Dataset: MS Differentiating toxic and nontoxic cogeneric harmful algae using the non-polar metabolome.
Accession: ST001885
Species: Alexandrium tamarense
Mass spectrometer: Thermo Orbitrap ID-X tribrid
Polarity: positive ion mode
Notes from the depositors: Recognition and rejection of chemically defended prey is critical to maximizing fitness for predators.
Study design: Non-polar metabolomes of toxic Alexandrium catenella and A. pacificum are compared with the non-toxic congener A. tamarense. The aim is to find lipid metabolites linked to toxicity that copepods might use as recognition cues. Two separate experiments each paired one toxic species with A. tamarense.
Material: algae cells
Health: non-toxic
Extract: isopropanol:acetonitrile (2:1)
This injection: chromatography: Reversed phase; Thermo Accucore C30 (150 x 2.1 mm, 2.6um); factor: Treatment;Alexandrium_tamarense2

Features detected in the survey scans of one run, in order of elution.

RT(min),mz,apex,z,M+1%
2.77,886.536,8.0e5,1,77
2.77,532.457,7.4e5,-,-
2.78,605.420,3.0e6,1,51
2.78,694.504,2.7e6,1,55
2.78,1555.921,2.0e6,1,103
2.78,331.227,1.7e6,-,-
2.78,541.502,1.2e6,-,-
2.78,758.557,9.9e5,1,52
2.78,662.499,9.8e5,1,48
2.78,332.230,9.6e5,-,-
2.78,367.357,7.2e5,-,-
2.79,642.494,3.7e6,-,-
2.79,1741.050,1.7e6,1,107
2.79,810.496,1.0e6,1,46
2.79,437.399,1.0e6,1,30
2.79,580.424,7.3e5,-,-
2.80,692.489,2.0e6,1,57
2.80,794.557,1.9e6,1,51
2.80,670.526,1.2e6,1,50
2.80,680.510,9.5e5,1,38
2.80,610.541,9.4e5,1,51
2.80,596.452,9.2e5,1,54
2.81,728.568,2.1e6,1,54
2.81,979.539,1.2e6,1,49
2.81,622.504,1.1e6,1,37
2.81,610.577,1.1e6,-,-
2.81,624.484,7.5e5,-,-
2.81,948.720,7.1e5,-,-
2.81,509.456,7.0e5,-,-
2.82,806.557,1.7e6,1,45
2.82,453.394,1.2e6,-,-
2.82,554.514,1.2e6,1,34
2.82,498.452,1.1e6,-,-
2.82,904.693,9.0e5,-,-
2.82,666.531,8.4e5,1,36
2.83,367.336,2.2e6,1,28
2.83,568.530,1.3e6,-,-
2.83,636.505,9.6e5,-,-
2.84,946.641,1.4e6,1,49
2.84,626.572,7.5e5,-,-
2.84,779.471,7.3e5,-,-
2.85,774.516,4.8e6,1,42
2.85,700.536,1.9e6,1,37
2.85,706.526,7.8e5,-,-
2.86,736.515,2.3e6,1,50
2.87,1559.952,4.0e6,1,120
2.87,868.651,1.2e6,1,53
2.87,904.724,1.2e6,1,47
2.87,870.609,1.0e6,-,-
2.87,816.641,7.2e5,-,-
2.87,1060.694,7.2e5,1,57
2.87,1046.678,7.0e5,1,65
2.88,607.436,4.3e6,1,55
2.88,769.489,1.9e6,1,46
2.88,574.468,1.0e6,-,-
2.88,814.530,1.0e6,-,-
2.88,848.625,8.4e5,1,48
2.88,712.515,2.8e6,1,48
2.88,333.242,2.8e6,1,23
2.88,1004.631,2.1e6,1,79
2.88,688.536,1.7e6,1,32
2.88,718.526,1.7e6,1,46
2.88,866.672,1.3e6,-,-
2.88,635.467,1.0e6,1,46
2.88,784.573,8.5e5,1,57
2.88,340.357,7.8e5,-,-
2.88,930.540,7.7e5,1,68
2.89,850.560,2.4e6,1,57
2.89,988.599,2.4e6,1,63
2.89,902.614,1.5e6,1,49
2.89,840.641,1.4e6,1,48
2.89,856.594,1.2e6,1,50
2.89,173.449,1.1e6,-,-
2.89,742.477,1.0e6,1,36
2.89,721.524,9.8e5,1,32
2.89,1750.036,7.6e5,1,100
2.90,437.483,4.7e6,1,34
2.90,756.541,3.4e6,1,61
2.90,696.520,2.1e6,1,37
2.90,530.442,1.1e6,1,41
2.90,467.410,8.2e5,-,-
2.91,612.484,1.4e6,1,34
2.91,908.625,1.0e6,1,60
2.91,528.499,9.1e5,-,-
2.92,720.520,1.9e6,-,-
2.92,718.504,1.2e6,1,38
2.92,975.667,1.2e6,-,-
2.92,638.572,9.6e5,-,-
2.92,1000.599,8.9e5,1,61
2.92,880.651,8.8e5,1,45
2.92,436.342,8.1e5,-,-
2.92,772.615,7.8e5,1,45
2.92,696.614,7.7e5,-,-
2.92,642.473,7.6e5,-,-
2.94,780.493,1.3e6,1,41
2.94,728.589,9.0e5,1,35
2.95,437.435,2.2e6,1,29
2.95,482.493,1.0e6,1,34
2.95,958.558,1.0e6,-,-
2.95,825.584,7.5e5,-,-
2.96,796.615,2.8e6,1,54
2.96,958.698,2.0e6,1,72
2.96,454.462,1.3e6,1,33
2.96,391.366,8.3e5,-,-
2.96,759.661,7.4e5,1,70
2.97,737.761,5.3e6,1,55
2.97,470.504,5.0e6,1,32
2.97,871.620,2.2e6,1,81
2.97,846.609,8.1e5,1,48
2.97,722.536,7.7e5,1,54
2.98,760.573,5.3e6,1,48
2.98,793.487,3.8e6,1,48
2.98,594.582,1.1e6,1,41
2.98,767.486,7.2e5,1,71
2.99,836.604,4.8e6,1,64
2.99,800.531,7.6e5,1,54
3.00,762.531,4.8e6,1,50
3.00,524.504,1.8e6,1,31
3.00,816.562,1.3e6,1,54
3.00,568.530,1.1e6,-,-
3.00,790.562,1.1e6,1,72
3.00,467.410,1.0e6,1,47
3.00,838.527,9.2e5,1,47
3.00,796.573,9.2e5,1,56
3.00,1583.028,9.2e5,1,125
3.00,552.535,8.7e5,1,55
3.00,706.719,8.6e5,-,-
3.00,507.477,8.3e5,1,36
3.00,608.598,8.1e5,1,42
3.00,670.526,7.3e5,1,38
3.00,612.556,7.1e5,-,-
3.00,554.514,1.2e6,1,34
3.00,1611.984,1.1e6,1,140
3.00,830.614,9.1e5,-,-
3.00,512.467,8.4e5,1,41
3.00,1163.881,7.0e5,1,86
3.01,574.468,5.2e6,1,39
3.01,1607.028,3.9e6,1,92
3.01,633.452,1.7e6,1,52
3.01,1007.571,1.1e6,1,47
3.01,1007.860,9.4e5,1,77
3.01,882.609,8.6e5,1,65
3.01,752.568,8.3e5,1,40
3.02,746.536,3.3e6,1,57
3.02,801.553,3.2e6,1,60
3.02,662.499,2.2e6,1,44
3.02,621.473,2.0e6,1,38
3.02,771.589,1.6e6,1,47
3.02,537.488,7.1e5,-,-
3.03,752.589,4.3e6,1,45
3.03,824.531,1.4e6,1,40
3.03,770.614,1.0e6,1,46
3.03,923.674,8.4e5,1,53
3.04,736.573,1.1e6,1,57
3.04,589.446,9.3e5,1,37
3.04,828.599,7.2e5,1,64
3.05,744.520,1.8e6,1,61
3.05,756.493,1.4e6,1,44
3.05,774.567,9.8e5,1,55
3.05,772.551,8.4e5,1,72
3.05,683.529,8.0e5,-,-
3.06,978.615,5.2e6,1,65
3.06,802.583,4.3e6,1,53
3.06,710.557,1.1e6,1,55
3.06,983.570,7.2e5,1,57
3.07,740.604,4.8e6,1,43
3.07,639.483,7.8e5,1,38
3.08,661.465,4.4e6,1,37
3.08,626.598,1.5e6,1,48
3.08,909.679,1.3e6,1,44
3.08,1066.652,1.2e6,1,83
3.08,660.505,1.0e6,-,-
3.09,682.525,2.3e6,-,-
3.09,758.557,1.8e6,1,49
3.09,868.570,1.6e6,1,65
3.09,752.604,1.5e6,1,42
3.09,737.472,1.3e6,1,36
3.09,675.676,1.1e6,1,45
3.09,651.460,1.0e6,1,39
3.09,538.519,9.0e5,-,-
3.09,742.583,8.3e5,1,50
3.09,904.724,8.2e5,1,46
3.10,724.534,3.2e6,1,38
3.10,822.609,1.8e6,1,50
3.10,338.342,1.7e6,1,17
3.10,793.486,1.5e6,1,43
3.10,646.504,1.2e6,1,49
3.10,713.518,1.1e6,-,-
3.11,708.562,2.4e6,1,43
3.11,333.242,8.2e5,-,-
3.11,481.425,7.8e5,1,32
3.12,1616.014,2.8e6,1,101
3.12,635.467,2.1e6,1,56
3.12,1439.023,9.4e5,1,87
3.12,884.625,9.4e5,1,49
3.12,797.520,8.3e5,-,-
3.13,670.468,2.9e6,1,36
3.13,840.543,1.4e6,1,33
3.13,333.242,1.4e6,-,-
3.13,740.546,1.3e6,1,61
3.13,898.640,7.7e5,-,-
3.13,774.609,7.7e5,-,-
3.14,826.546,2.1e6,1,53
3.14,798.588,7.7e5,1,65
3.14,698.499,7.5e5,1,57
3.14,958.571,7.3e5,1,86
3.15,620.489,8.2e5,1,56
3.16,610.447,4.3e6,1,39
3.16,686.557,2.3e6,1,45
3.16,844.630,1.2e6,-,-
3.16,1579.021,1.2e6,1,102
3.16,760.513,8.4e5,1,59
3.16,832.524,7.4e5,1,48
3.17,587.410,1.9e6,1,49
3.17,832.593,1.4e6,1,45
3.17,1028.631,1.2e6,1,38
3.17,810.540,8.4e5,1,53
3.17,1547.986,8.2e5,-,-
3.17,930.646,8.1e5,1,75
3.17,730.583,7.7e5,-,-
3.18,888.635,3.2e6,1,74
3.18,605.420,3.1e6,1,40
3.18,876.656,1.7e6,1,78
3.18,1386.921,1.5e6,1,74
3.18,598.447,1.4e6,1,39
3.18,787.464,1.2e6,1,56
3.18,610.577,7.5e5,1,34
3.19,870.588,4.5e6,1,58
3.19,664.536,2.2e6,1,42
3.19,906.538,1.6e6,1,82
3.19,582.546,1.5e6,1,41
3.19,331.227,1.3e6,1,30
3.19,652.515,1.1e6,1,46
3.19,638.499,1.1e6,1,29
3.19,799.554,9.9e5,1,43
3.19,812.604,9.7e5,1,59
3.19,714.531,7.7e5,1,59
3.19,797.556,7.2e5,1,74
3.20,818.578,2.3e6,1,55
3.20,624.483,2.1e6,1,38
3.20,770.557,1.3e6,1,40
3.20,841.579,1.2e6,-,-
3.20,694.562,1.1e6,1,37
3.20,708.578,8.2e5,-,-
3.21,814.583,2.2e6,1,58
3.21,954.615,1.4e6,1,53
3.21,848.604,9.4e5,-,-
3.21,642.473,8.7e5,1,36
3.21,1116.668,7.1e5,1,61
3.22,976.599,1.4e6,-,-
3.22,611.467,1.3e6,1,50
3.22,728.567,4.0e6,1,48
3.22,738.516,9.9e5,1,53
3.23,1021.592,1.7e6,1,39
3.23,856.558,1.2e6,1,63
3.23,904.724,7.2e5,-,-
3.24,1744.200,4.9e6,1,121
3.24,838.619,9.4e5,-,-
3.25,173.448,1.2e6,-,-
3.25,784.557,7.6e5,1,54
3.26,788.604,1.6e6,1,66
3.26,904.599,1.2e6,-,-
3.27,297.279,9.3e5,-,-
3.28,674.520,3.7e6,1,45
3.28,1644.168,2.1e6,1,120
3.28,810.528,1.5e6,1,54
3.28,858.540,1.5e6,1,78
3.28,653.441,9.1e5,-,-
3.28,1525.038,7.8e5,-,-
3.29,368.389,5.0e6,1,35
3.29,465.514,2.5e6,-,-
3.29,868.672,9.3e5,1,54
3.29,1595.100,7.6e5,1,106
3.31,1425.006,3.4e6,1,108
3.31,1544.137,3.2e6,1,108
3.31,612.462,3.1e6,1,50
3.31,746.557,1.8e6,1,54
3.31,1400.982,1.6e6,1,76
3.31,620.510,1.3e6,1,39
3.31,173.449,1.1e6,-,-
3.32,616.515,4.5e6,1,41
3.32,607.436,3.8e6,1,39
3.32,845.517,1.7e6,1,49
3.32,589.425,1.5e6,1,49
3.32,466.518,9.6e5,-,-
3.33,716.567,3.3e6,1,49
3.33,740.546,2.6e6,1,53
3.33,698.499,2.1e6,1,42
3.33,574.447,1.4e6,1,49
3.33,333.242,1.4e6,1,35
3.33,754.562,1.2e6,1,40
3.33,808.524,1.2e6,1,42
3.33,600.462,1.2e6,1,57
3.33,762.531,7.1e5,1,59
3.33,804.599,1.5e6,1,63
3.33,636.462,1.2e6,1,44
3.33,1235.846,1.0e6,1,121
3.34,602.499,4.9e6,1,38
3.34,447.347,4.8e6,1,29
3.34,640.515,1.9e6,1,43
3.34,391.284,1.5e6,1,28
3.35,736.513,4.2e6,1,38
3.35,740.531,2.2e6,1,47
3.35,816.599,1.1e6,1,41
3.35,547.472,1.0e6,1,42
3.35,548.467,1.0e6,1,43
3.36,903.667,3.8e6,1,54
3.36,492.405,3.1e6,1,24
3.36,534.452,1.7e6,1,32
3.36,684.541,1.4e6,1,40
3.36,712.572,1.2e6,1,47
3.36,668.546,9.1e5,1,39
3.36,821.518,9.0e5,1,65
3.36,738.531,8.8e5,1,47
3.36,768.635,7.6e5,-,-
3.37,824.646,1.9e6,1,44
3.37,469.329,9.8e5,1,32
3.37,754.619,8.4e5,1,70
3.37,836.604,8.2e5,1,83
3.38,590.445,2.6e6,1,35
3.38,628.614,1.6e6,1,43
3.40,470.504,1.8e6,1,49
3.40,441.453,1.7e6,1,31
3.41,843.755,4.6e6,1,63
3.41,419.397,3.2e6,1,22
3.41,798.588,3.0e6,1,50
3.41,815.805,2.5e6,1,49
3.41,865.579,2.3e6,-,-
3.41,859.539,1.8e6,1,40
3.41,880.928,9.9e5,-,-
3.41,865.737,9.7e5,1,59
3.41,1212.213,8.8e5,1,88
3.42,442.473,3.4e6,1,32
3.42,787.693,1.2e6,1,58
3.42,881.931,9.8e5,-,-
3.44,616.461,2.5e6,1,34
3.44,748.572,1.1e6,1,58
3.44,843.646,9.4e5,1,65
3.44,576.483,8.7e5,1,50
3.45,550.447,8.1e5,1,39
3.45,889.511,7.8e5,1,48
3.45,1256.736,1.2e6,1,77
3.45,857.625,8.6e5,1,59
3.45,871.533,7.9e5,1,47
3.45,496.509,7.7e5,1,43
3.46,631.433,2.6e6,1,43
3.46,780.620,1.9e6,1,44
3.46,636.629,8.9e5,1,33
3.46,1005.859,7.4e5,1,69
3.47,866.578,5.4e6,1,46
3.47,760.573,1.3e6,1,54
3.47,566.551,8.7e5,1,55
3.47,842.578,7.7e5,-,-
3.48,764.604,5.0e6,1,49
3.48,853.579,2.9e6,-,-
3.48,837.584,2.5e6,1,50
3.48,609.451,2.2e6,1,52
3.48,856.630,1.4e6,1,53
3.48,615.441,1.3e6,1,49
3.48,744.520,1.1e6,1,66
3.48,698.557,1.0e6,1,53
3.48,718.562,9.8e5,-,-
3.48,596.561,9.3e5,1,33
3.48,333.242,8.0e5,-,-
3.48,648.520,8.0e5,1,44
3.49,690.531,3.8e6,1,60
3.49,598.504,2.0e6,1,47
3.49,655.433,1.9e6,1,33
3.49,563.467,1.0e6,1,37
3.49,591.441,8.4e5,1,51
3.49,1392.968,7.8e5,1,88
3.49,988.687,7.3e5,1,61
3.50,1585.068,2.9e6,1,122
3.50,789.479,2.3e6,-,-
3.50,633.451,2.0e6,1,56
3.50,812.556,1.7e6,1,47
3.50,835.568,1.6e6,-,-
3.50,1416.969,1.0e6,1,108
3.50,605.477,9.5e5,1,52
3.50,1585.569,8.7e5,1,107
3.50,814.619,7.8e5,-,-
3.50,331.227,7.1e5,-,-
3.51,572.467,3.2e6,1,37
3.51,1551.015,2.1e6,1,89
3.51,581.478,1.7e6,1,38
3.51,1568.041,1.5e6,1,79
3.51,646.505,1.5e6,1,33
3.51,724.573,7.7e5,1,27
3.53,766.547,3.2e6,1,46
3.53,812.544,1.1e6,1,55
3.53,790.483,8.7e5,1,31
3.54,792.562,2.6e6,1,63
3.54,812.604,2.0e6,1,55
3.54,716.546,1.6e6,-,-
3.54,674.536,1.6e6,1,57
3.54,667.562,7.2e5,1,35
3.55,930.615,1.7e6,1,76
3.55,836.571,7.8e5,-,-
3.56,622.504,4.8e6,1,45
3.57,736.594,1.7e6,1,38
